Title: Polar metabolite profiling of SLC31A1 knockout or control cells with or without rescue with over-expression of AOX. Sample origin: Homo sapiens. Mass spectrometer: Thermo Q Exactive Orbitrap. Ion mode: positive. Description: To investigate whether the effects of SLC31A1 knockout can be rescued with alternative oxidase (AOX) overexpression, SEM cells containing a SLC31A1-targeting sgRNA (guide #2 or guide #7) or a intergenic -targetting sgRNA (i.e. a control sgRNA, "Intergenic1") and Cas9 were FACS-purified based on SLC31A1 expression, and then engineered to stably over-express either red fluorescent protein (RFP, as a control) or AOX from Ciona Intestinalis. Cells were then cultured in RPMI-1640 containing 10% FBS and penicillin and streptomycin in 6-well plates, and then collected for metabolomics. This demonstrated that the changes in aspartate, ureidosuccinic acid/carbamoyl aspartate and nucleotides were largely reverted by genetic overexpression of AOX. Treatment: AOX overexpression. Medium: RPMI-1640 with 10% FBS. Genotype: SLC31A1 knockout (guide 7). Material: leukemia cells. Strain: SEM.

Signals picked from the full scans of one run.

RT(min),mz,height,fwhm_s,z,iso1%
0.16,171.149,8.7e5,246,-,-
1.51,627.530,9.4e5,9,1,45
1.51,838.551,7.3e5,10,1,53
1.51,836.535,6.0e5,10,1,57
1.51,840.565,5.4e5,10,1,46
1.51,812.539,4.5e5,10,1,59
1.54,904.586,3.5e6,9,1,50
1.54,790.554,2.4e6,9,1,46
1.54,902.389,1.4e6,7,1,54
1.54,680.473,7.8e5,9,1,46
1.54,902.570,7.7e5,9,1,53
1.54,674.280,7.5e5,7,1,30
1.54,885.361,7.2e5,9,1,41
1.54,663.451,6.7e5,9,1,51
1.54,788.538,6.0e5,9,1,46
1.54,887.558,5.7e5,9,1,57
1.54,654.329,5.5e5,9,1,30
1.54,84.507,5.1e5,22,-,-
1.54,762.521,4.8e5,9,1,45
1.54,814.555,3.3e5,10,1,45
1.56,768.545,4.2e6,27,1,48
1.56,391.283,3.0e6,15,1,28
1.56,724.523,2.0e6,13,1,43
1.56,766.530,2.0e6,13,1,52
1.56,474.008,1.4e6,9,1,18
1.56,750.534,1.3e6,10,1,52
1.56,538.520,6.3e5,9,1,40
1.56,442.036,6.0e5,12,1,19
1.56,854.561,5.7e5,7,1,56
1.56,740.519,5.2e5,9,1,36
1.56,748.517,4.4e5,10,1,55
1.56,882.597,3.5e5,10,1,44
1.56,776.548,3.5e5,10,1,57
1.58,810.594,1.3e7,18,1,51
1.58,808.579,1.2e7,13,1,50
1.58,782.562,9.1e6,15,1,51
1.58,834.596,4.0e6,15,1,54
1.58,832.581,3.5e6,13,1,53
1.58,836.606,3.3e6,16,1,54
1.58,806.564,3.2e6,13,1,57
1.58,794.599,3.1e6,16,1,50
1.58,752.550,2.0e6,33,1,52
1.58,744.550,1.8e6,27,1,52
1.58,766.566,1.3e6,15,1,56
1.58,780.546,1.2e6,13,1,52
1.58,792.583,1.2e6,12,1,51
1.58,149.023,1.2e6,18,1,8
1.58,858.592,9.2e5,13,1,44
1.58,794.562,8.6e5,16,1,48
1.58,312.325,8.4e5,7,1,18
1.58,718.533,8.3e5,27,1,35
1.58,399.249,7.7e5,10,1,19
1.58,796.577,7.7e5,21,1,55
1.58,856.576,7.2e5,9,1,49
1.58,860.607,6.8e5,13,1,63
1.58,820.616,6.0e5,19,1,55
1.58,89.842,6.0e5,13,-,-
1.58,830.565,5.9e5,12,1,66
1.58,700.566,5.6e5,10,-,-
1.58,778.566,4.5e5,27,1,50
1.58,86.951,4.4e5,13,-,-
1.58,742.534,3.7e5,12,1,50
1.58,780.582,3.5e5,46,1,53
1.58,804.548,3.2e5,13,1,64
1.61,760.576,3.1e7,27,-,-
1.61,786.594,2.2e7,24,1,49
1.61,393.285,1.5e7,10,1,22
1.61,732.549,1.4e7,18,1,44
1.61,758.561,1.1e7,16,1,46
1.61,376.258,7.8e6,10,1,23
1.61,784.577,6.2e6,15,1,46
1.61,762.584,4.1e6,30,-,-
1.61,434.311,3.0e6,12,1,28
1.61,768.582,3.0e6,15,1,50
1.61,706.532,2.9e6,19,1,41
1.61,163.075,2.7e6,13,1,8
1.61,746.565,2.6e6,37,-,-
1.61,796.614,2.3e6,25,1,51
1.61,730.534,1.9e6,13,1,42
1.61,772.577,1.7e6,18,1,46
1.61,84.508,1.5e6,19,1,5
1.61,756.545,1.2e6,12,1,47
1.61,87.399,1.1e6,7,-,-
1.61,744.586,1.1e6,27,1,55
1.61,343.153,8.7e5,12,1,19
1.61,704.518,7.7e5,16,1,53
1.61,81.394,7.5e5,16,-,-
1.61,84.620,6.9e5,27,-,-
1.61,90.066,5.8e5,16,-,-
1.61,84.284,5.3e5,15,-,-
1.61,87.511,5.2e5,24,-,-
1.61,800.609,5.0e5,31,-,-
1.61,798.592,4.7e5,19,1,50
1.61,275.112,4.4e5,9,-,-
1.61,818.600,3.7e5,15,1,62
1.61,754.529,3.6e5,13,1,51
1.61,748.570,3.3e5,43,-,-
1.63,149.060,1.1e7,12,1,11
1.63,315.122,3.9e6,12,1,17
1.63,332.148,3.6e6,10,1,18
